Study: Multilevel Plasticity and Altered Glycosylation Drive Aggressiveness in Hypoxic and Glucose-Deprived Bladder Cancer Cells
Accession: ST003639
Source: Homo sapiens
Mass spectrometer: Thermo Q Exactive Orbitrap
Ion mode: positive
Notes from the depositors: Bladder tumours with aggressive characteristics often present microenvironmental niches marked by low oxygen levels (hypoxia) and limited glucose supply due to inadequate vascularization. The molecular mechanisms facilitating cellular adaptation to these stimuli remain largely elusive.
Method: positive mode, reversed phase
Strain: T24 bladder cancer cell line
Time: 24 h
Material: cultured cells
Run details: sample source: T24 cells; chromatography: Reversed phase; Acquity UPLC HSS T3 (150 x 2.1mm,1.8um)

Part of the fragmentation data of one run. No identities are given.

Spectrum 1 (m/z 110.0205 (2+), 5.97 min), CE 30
131.974 154
113.964 793
112.967 119
87.507 47
87.005 999
86.506 142
77.999 242
77.501 38
74.998 38
72.938 62

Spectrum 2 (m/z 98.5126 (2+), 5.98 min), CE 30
131.974 165
113.964 999
112.967 131
87.005 972
86.506 126
81.071 260
79.055 97
78.000 176
72.938 175
56.966 419

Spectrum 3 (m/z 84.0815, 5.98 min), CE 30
72.029 999
71.953 942
56.965 526
50.052 444

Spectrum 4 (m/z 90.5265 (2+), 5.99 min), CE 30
165.055 23
79.019 125
73.049 127
72.082 142
72.045 20
70.013 24
67.511 133
58.505 84
56.966 999

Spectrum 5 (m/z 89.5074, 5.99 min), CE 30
73.048 42
72.082 48
72.045 999
56.966 28

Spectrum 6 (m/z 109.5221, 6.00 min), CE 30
96.010 42
87.005 999
86.007 38
77.999 240
74.998 48
72.938 57
71.941 24

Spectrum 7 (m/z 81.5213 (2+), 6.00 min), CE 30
153.205 63
138.336 55
92.618 70
79.055 529
76.516 57
71.030 82
65.994 999
63.007 259
56.966 449
53.040 65

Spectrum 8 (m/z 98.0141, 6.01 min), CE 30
90.948 24
87.005 999
79.055 27
78.000 221
74.998 105
72.938 223
71.941 86
65.993 21
56.966 458
56.943 27

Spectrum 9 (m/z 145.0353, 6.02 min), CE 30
122.020 999
121.966 840
104.009 164
103.956 734
84.960 123
78.998 24
62.930 415
60.987 159

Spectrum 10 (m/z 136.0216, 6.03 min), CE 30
136.022 999
109.011 20

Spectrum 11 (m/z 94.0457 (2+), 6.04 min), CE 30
100.025 48
82.538 44
82.014 56
80.035 111
72.029 42
71.530 171
71.030 999
62.025 145
59.522 82
58.999 27

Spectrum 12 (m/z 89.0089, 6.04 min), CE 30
72.045 999

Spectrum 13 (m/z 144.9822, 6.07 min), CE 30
144.982 33
131.962 31
122.020 999
121.966 858
104.009 271
103.956 699
84.960 573
78.998 27
62.930 520
60.987 201

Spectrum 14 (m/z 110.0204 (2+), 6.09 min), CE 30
131.975 157
113.964 781
112.967 121
96.010 57
87.506 57
87.005 999
86.506 170
78.000 221
77.501 55
72.938 53

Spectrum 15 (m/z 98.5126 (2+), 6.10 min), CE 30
131.975 189
113.964 999
112.967 162
87.005 704
86.506 88
81.071 266
79.055 118
77.999 227
72.938 245
56.966 353

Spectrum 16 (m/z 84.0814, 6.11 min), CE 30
77.157 677
76.564 713
72.029 999
66.632 704
51.524 663

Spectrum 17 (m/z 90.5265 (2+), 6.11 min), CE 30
165.125 27
88.024 28
79.019 120
76.516 31
73.048 129
72.082 150
70.013 43
67.511 152
58.505 40
56.966 999

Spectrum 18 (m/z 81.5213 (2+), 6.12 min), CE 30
141.457 51
129.875 50
99.030 52
79.055 403
76.516 66
67.511 64
65.994 999
63.007 328
56.966 568
53.040 91

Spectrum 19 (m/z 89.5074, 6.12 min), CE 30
73.048 48
72.082 38
72.045 999

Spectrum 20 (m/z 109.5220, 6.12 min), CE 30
96.010 41
87.005 999
86.007 43
77.999 227
74.998 43
72.938 56
71.941 30

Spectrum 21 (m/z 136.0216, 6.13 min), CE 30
136.022 999
109.011 19

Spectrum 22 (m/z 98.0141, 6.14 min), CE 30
87.005 999
81.071 29
78.000 199
74.998 154
72.938 220
71.941 115
65.993 31
56.966 505

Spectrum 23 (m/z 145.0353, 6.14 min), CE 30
131.962 30
122.020 999
121.967 818
104.009 237
103.956 765
95.896 30
84.960 133
78.998 51
62.930 476
60.987 101

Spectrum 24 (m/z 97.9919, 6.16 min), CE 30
87.005 999
77.999 276
74.998 179
72.938 215
71.941 94
56.966 555

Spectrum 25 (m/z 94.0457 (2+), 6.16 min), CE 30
100.025 47
82.538 37
82.014 52
80.035 105
72.029 38
71.530 126
71.030 999
62.025 131
59.522 83
58.999 21

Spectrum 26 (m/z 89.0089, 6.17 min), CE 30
72.045 999

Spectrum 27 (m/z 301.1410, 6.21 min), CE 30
301.140 621
254.889 541
236.877 376
208.884 999
190.873 419
172.862 324
165.082 357
84.960 513
52.998 166

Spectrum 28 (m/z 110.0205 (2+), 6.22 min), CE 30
131.974 154
113.964 755
112.967 122
96.010 50
87.506 54
87.005 999
86.506 157
78.000 243
77.501 37
72.938 51

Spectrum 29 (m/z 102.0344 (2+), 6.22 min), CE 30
88.024 95
79.019 406
74.097 260
74.061 56
72.082 47
70.013 161
67.511 148
58.505 99
58.066 80
56.966 999

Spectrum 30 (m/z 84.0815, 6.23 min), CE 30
72.029 792
71.953 999
71.650 616
69.877 761
60.772 628
59.462 623
53.003 792

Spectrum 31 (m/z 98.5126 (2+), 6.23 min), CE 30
131.974 220
113.964 999
112.967 170
87.005 863
86.506 122
81.071 291
78.000 195
74.998 122
72.938 216
56.966 374

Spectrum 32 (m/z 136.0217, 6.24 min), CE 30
136.022 999
109.011 20

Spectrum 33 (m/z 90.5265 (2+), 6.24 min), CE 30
165.075 35
88.024 31
79.019 101
76.516 38
73.049 179
72.082 140
70.013 79
67.511 136
58.505 138
56.966 999

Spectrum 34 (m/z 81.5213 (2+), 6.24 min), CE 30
141.712 74
102.920 73
89.831 58
79.055 635
71.030 72
67.511 65
65.994 999
63.007 289
56.966 735
53.039 60

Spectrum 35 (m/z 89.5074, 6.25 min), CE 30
73.049 42
72.082 35
72.045 999
56.966 20

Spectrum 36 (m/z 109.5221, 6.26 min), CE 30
96.010 39
87.005 999
86.007 45
78.000 253
74.998 43
72.938 56
71.941 24
65.993 22

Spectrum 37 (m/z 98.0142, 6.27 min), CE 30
87.005 999
86.007 31
81.071 28
77.999 290
74.998 151
72.938 263
71.941 106
65.993 61
56.966 548
56.943 28

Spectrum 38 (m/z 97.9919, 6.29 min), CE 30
96.010 59
87.005 999
86.007 36
77.999 181
74.999 96
72.938 264
71.941 86
56.966 500
56.943 31

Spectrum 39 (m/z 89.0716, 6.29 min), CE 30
89.072 75
72.045 999

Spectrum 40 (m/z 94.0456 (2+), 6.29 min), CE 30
100.025 55
82.538 31
82.015 55
80.035 88
72.029 51
71.530 142
71.030 999
62.025 148
59.522 86
58.999 27

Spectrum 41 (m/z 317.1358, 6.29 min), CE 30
317.137 999
241.620 124
179.471 130
165.085 117
165.073 164
146.454 104
122.435 115
68.344 95
63.211 103

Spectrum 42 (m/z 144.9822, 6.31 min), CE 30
144.983 41
122.864 33
122.020 866
121.967 999
104.009 211
103.956 941
84.960 537
62.930 557
60.987 232

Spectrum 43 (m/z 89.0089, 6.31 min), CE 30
72.045 999

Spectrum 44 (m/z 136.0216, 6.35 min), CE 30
136.022 999
109.011 9

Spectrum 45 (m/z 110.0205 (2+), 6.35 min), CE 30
131.974 161
113.964 769
112.967 127
96.010 45
87.506 65
87.005 999
86.506 147
78.000 239
74.998 46
72.938 56

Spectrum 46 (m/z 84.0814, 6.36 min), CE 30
80.238 679
74.488 665
71.953 999
61.653 552
58.702 641

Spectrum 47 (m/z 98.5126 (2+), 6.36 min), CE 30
131.974 154
113.964 999
112.967 177
87.005 783
86.506 130
81.071 270
77.999 202
74.998 97
72.938 239
56.966 355

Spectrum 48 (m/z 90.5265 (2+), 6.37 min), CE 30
79.019 126
73.049 199
72.081 132
70.013 26
67.511 192
65.040 30
58.505 121
56.966 999

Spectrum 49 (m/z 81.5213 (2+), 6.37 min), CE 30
119.943 56
90.526 48
79.055 370
71.030 88
67.511 48
65.994 999
64.015 68
63.007 258
56.966 422
53.039 77

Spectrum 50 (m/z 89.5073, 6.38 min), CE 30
73.049 50
72.082 30
72.045 999
56.966 21

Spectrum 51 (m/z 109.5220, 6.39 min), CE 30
96.010 45
87.005 999
86.007 47
78.000 274
74.998 61
72.938 63
71.941 29

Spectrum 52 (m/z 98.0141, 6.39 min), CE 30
96.010 32
87.005 999
86.007 32
77.999 235
74.998 140
72.938 227
71.941 63
56.966 486

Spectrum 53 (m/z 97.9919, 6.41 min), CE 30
87.005 999
84.004 25
78.000 211
74.998 174
72.938 245
71.941 86
56.966 558
56.943 36

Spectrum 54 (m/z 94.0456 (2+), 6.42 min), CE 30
100.025 51
82.538 38
82.015 52
80.035 91
72.029 45
71.530 142
71.030 999
62.025 121
59.522 92
58.999 23

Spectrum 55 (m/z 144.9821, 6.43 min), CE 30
131.962 43
122.020 743
121.967 999
104.009 186
103.956 950
85.964 52
84.960 661
78.998 40
62.930 527
60.987 142

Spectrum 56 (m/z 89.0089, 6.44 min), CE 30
72.045 999

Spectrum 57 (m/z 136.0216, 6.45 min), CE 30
136.022 999
109.011 21

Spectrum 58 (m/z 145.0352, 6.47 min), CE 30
131.962 58
122.019 773
121.966 999
104.009 195
103.956 991
84.961 124
81.015 44
62.930 644
60.987 142
55.055 28

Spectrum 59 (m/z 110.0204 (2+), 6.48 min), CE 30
131.975 159
113.964 753
112.967 153
96.010 53
87.507 44
87.005 999
86.506 162
77.999 230
77.501 49
72.938 52

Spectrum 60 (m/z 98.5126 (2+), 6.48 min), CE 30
131.974 183
113.964 999
112.967 163
87.005 749
86.506 165
81.071 374
79.055 145
77.999 224
72.938 181
56.966 432

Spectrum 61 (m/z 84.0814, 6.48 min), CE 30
84.081 801
71.953 912
63.971 594
56.966 650
55.055 999

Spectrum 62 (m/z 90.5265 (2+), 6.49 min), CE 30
165.080 32
79.019 106
76.516 34
73.048 161
72.082 150
70.013 22
67.511 188
58.505 78
56.966 999

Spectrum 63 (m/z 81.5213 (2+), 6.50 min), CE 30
111.616 56
106.989 51
103.200 51
79.055 498
71.030 81
67.511 97
65.994 999
63.007 452
56.966 607
53.039 55

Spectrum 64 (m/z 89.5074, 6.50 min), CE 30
87.005 21
73.048 48
72.082 38
72.045 999

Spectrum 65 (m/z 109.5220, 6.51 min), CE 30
96.010 36
87.005 999
86.007 45
77.999 258
74.998 54
72.938 47
71.941 32

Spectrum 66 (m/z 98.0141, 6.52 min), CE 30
96.010 26
87.005 999
86.007 31
77.999 196
74.998 201
72.938 197
71.941 87
65.993 31
56.966 538
56.943 28

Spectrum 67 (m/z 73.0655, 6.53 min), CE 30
73.066 999
55.055 73
53.176 31
53.003 39

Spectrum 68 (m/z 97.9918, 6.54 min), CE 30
89.952 24
87.005 999
77.999 284
74.998 227
72.938 233
71.941 136
66.998 23
59.944 20
56.966 662
56.943 31

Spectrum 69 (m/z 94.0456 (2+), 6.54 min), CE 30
100.025 44
82.538 40
82.014 62
80.035 87
72.029 47
71.530 144
71.030 999
62.025 115
59.522 74
50.517 25

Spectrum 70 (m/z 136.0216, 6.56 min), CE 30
136.022 999
109.011 20

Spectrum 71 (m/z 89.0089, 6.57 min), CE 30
72.045 999

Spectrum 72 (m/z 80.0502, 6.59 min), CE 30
80.050 999
65.994 22
65.002 26
64.998 27
63.999 197
63.007 8
62.019 10
62.015 9
61.012 48
53.039 18

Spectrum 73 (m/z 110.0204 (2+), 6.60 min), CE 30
131.974 170
113.964 758
112.967 150
87.506 58
87.005 999
86.506 150
77.999 203
77.501 52
74.998 47
72.938 55

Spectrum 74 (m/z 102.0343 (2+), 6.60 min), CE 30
88.024 145
79.019 443
74.097 371
74.061 85
72.082 76
70.013 216
67.511 131
58.505 118
58.066 114
56.966 999

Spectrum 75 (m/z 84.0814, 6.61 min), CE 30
66.686 776
57.929 866
57.188 999

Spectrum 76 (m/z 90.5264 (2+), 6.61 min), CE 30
165.139 23
88.024 35
79.018 142
73.048 225
72.081 141
72.045 31
70.013 40
67.511 161
58.506 78
56.966 999

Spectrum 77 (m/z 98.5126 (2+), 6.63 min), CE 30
131.974 247
113.964 999
112.967 219
87.005 880
86.506 109
81.071 387
79.055 114
78.000 195
72.938 182
56.966 539

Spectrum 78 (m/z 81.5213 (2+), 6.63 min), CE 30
92.619 89
79.055 398
71.030 60
67.511 65
65.994 999
64.015 56
63.007 350
56.966 399
53.040 56
53.003 71

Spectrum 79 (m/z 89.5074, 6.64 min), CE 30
73.049 40
72.082 29
72.045 999
56.966 22

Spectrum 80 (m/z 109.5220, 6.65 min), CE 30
96.010 36
87.005 999
86.007 47
77.999 273
74.998 52
72.938 51
71.941 32

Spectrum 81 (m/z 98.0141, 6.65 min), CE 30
87.005 999
86.007 36
81.071 31
77.999 163
74.998 191
72.938 234
71.941 103
65.993 65
56.966 561
55.935 23

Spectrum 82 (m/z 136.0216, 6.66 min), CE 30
136.022 999
109.011 10

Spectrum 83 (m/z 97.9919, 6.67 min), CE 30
96.011 28
87.005 999
86.007 30
77.999 228
74.998 174
72.938 219
71.941 93
56.966 601
56.943 25

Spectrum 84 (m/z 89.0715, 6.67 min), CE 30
89.072 67
72.045 999

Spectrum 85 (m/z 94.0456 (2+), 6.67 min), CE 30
100.025 50
82.538 45
82.014 55
80.035 69
72.029 42
71.530 153
71.030 999
62.025 144
59.522 112

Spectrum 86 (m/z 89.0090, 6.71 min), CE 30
72.045 999

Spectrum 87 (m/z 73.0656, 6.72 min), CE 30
73.066 999
68.558 37
63.848 39
59.760 40
59.010 35
55.055 41
53.003 60

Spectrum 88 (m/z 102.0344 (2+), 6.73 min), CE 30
88.024 92
79.019 379
74.097 316
74.061 53
72.082 52
70.013 193
67.511 103
58.506 94
58.066 105
56.966 999

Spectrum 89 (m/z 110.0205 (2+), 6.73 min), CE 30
131.974 160
113.964 755
112.967 138
87.506 58
87.005 999
86.506 181
77.999 218
77.501 51
74.998 47
72.938 62

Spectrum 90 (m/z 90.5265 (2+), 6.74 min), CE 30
165.098 51
79.019 89
76.516 28
73.049 204
72.082 164
70.013 36
67.511 151
65.039 30
58.505 51
56.966 999

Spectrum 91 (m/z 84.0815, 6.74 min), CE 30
80.101 795
77.223 899
72.029 999
71.952 788
60.521 883
60.332 697
54.490 681

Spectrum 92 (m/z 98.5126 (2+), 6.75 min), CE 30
131.974 195
113.964 999
112.967 264
87.005 806
81.071 420
79.055 159
78.000 148
74.998 155
72.938 187
56.966 522

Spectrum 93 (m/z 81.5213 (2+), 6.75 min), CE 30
127.280 54
91.019 58
79.566 53
79.055 714
71.030 68
67.511 55
65.994 999
63.007 417
56.966 695
53.039 74

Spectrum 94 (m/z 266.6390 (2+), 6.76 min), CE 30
431.968 902
332.526 662
282.577 765
224.413 777
165.867 672
165.097 981
138.734 616
129.525 999
120.835 630
67.304 648

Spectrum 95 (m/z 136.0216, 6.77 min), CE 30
136.022 999
109.011 22

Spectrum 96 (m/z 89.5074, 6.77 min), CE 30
73.049 32
72.082 32
72.045 999

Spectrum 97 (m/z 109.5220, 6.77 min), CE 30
96.010 38
87.005 999
86.007 45
78.000 268
74.998 59
72.938 58
71.941 36
65.993 21

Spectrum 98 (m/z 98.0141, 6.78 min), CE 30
96.010 46
87.005 999
86.007 46
81.071 25
78.000 236
74.998 200
72.938 257
71.941 148
65.993 33
56.966 803

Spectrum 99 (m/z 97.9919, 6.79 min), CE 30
87.005 999
78.000 255
74.998 230
72.938 253
71.941 135
70.943 30
65.993 37
56.966 822
56.943 24

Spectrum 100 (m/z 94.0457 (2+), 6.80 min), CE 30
100.025 50
82.538 42
82.015 58
80.035 91
72.029 37
71.530 123
71.030 999
68.527 24
62.025 133
59.522 91

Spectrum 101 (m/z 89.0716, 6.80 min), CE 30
89.072 61
72.045 999

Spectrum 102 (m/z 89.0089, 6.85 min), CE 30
72.045 999

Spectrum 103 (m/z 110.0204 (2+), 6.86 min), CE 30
131.975 168
113.964 693
112.967 166
87.506 65
87.005 999
86.506 175
77.999 224
77.501 50
74.998 49
72.938 58

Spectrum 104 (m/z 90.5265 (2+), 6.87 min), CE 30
176.047 24
165.155 26
165.104 37
79.019 134
73.048 264
72.082 219
67.511 102
65.039 24
58.506 52
56.966 999

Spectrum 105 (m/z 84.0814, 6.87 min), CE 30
73.372 231
71.953 999
61.791 219
56.135 191

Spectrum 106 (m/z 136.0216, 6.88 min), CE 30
136.022 999
109.011 9

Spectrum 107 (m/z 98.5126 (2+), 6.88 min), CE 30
131.974 189
113.964 965
112.967 231
87.005 999
86.506 162
81.071 422
77.999 177
74.998 167
72.938 201
56.966 569

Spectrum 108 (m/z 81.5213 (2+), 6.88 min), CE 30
158.937 47
157.512 41
79.055 457
69.910 35
67.146 37
65.994 999
63.007 226
57.514 37
56.966 415
53.039 87

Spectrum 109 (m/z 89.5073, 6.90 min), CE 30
73.049 46
72.082 32
72.045 999
56.966 23

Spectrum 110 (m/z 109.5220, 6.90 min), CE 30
96.010 41
87.005 999
86.007 41
77.999 237
74.998 71
72.938 57
71.941 38
65.993 24

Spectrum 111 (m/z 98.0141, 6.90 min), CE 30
96.010 36
87.005 999
84.004 26
78.000 239
74.999 186
72.938 238
71.941 127
65.993 25
56.966 753
56.943 31

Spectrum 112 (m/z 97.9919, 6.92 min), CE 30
96.010 29
87.005 999
84.889 22
84.004 24
78.000 260
74.998 233
72.938 260
71.941 158
56.966 809
56.943 27

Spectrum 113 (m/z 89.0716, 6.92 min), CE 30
89.072 76
72.045 999

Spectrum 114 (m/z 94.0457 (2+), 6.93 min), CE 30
100.025 60
82.538 51
82.014 62
80.035 91
72.029 49
71.530 168
71.030 999
62.025 166
59.522 82
50.517 20

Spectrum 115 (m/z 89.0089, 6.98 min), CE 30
72.045 999

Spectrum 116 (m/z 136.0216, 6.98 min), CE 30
136.022 999
109.011 21

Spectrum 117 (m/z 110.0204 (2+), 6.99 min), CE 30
131.974 160
113.964 777
112.967 172
98.513 49
87.506 52
87.005 999
86.506 205
78.000 234
77.501 60
72.938 62

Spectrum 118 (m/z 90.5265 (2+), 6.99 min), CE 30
165.099 28
79.019 105
73.049 231
72.082 175
72.045 34
70.013 31
67.511 149
65.039 29
58.505 59
56.966 999
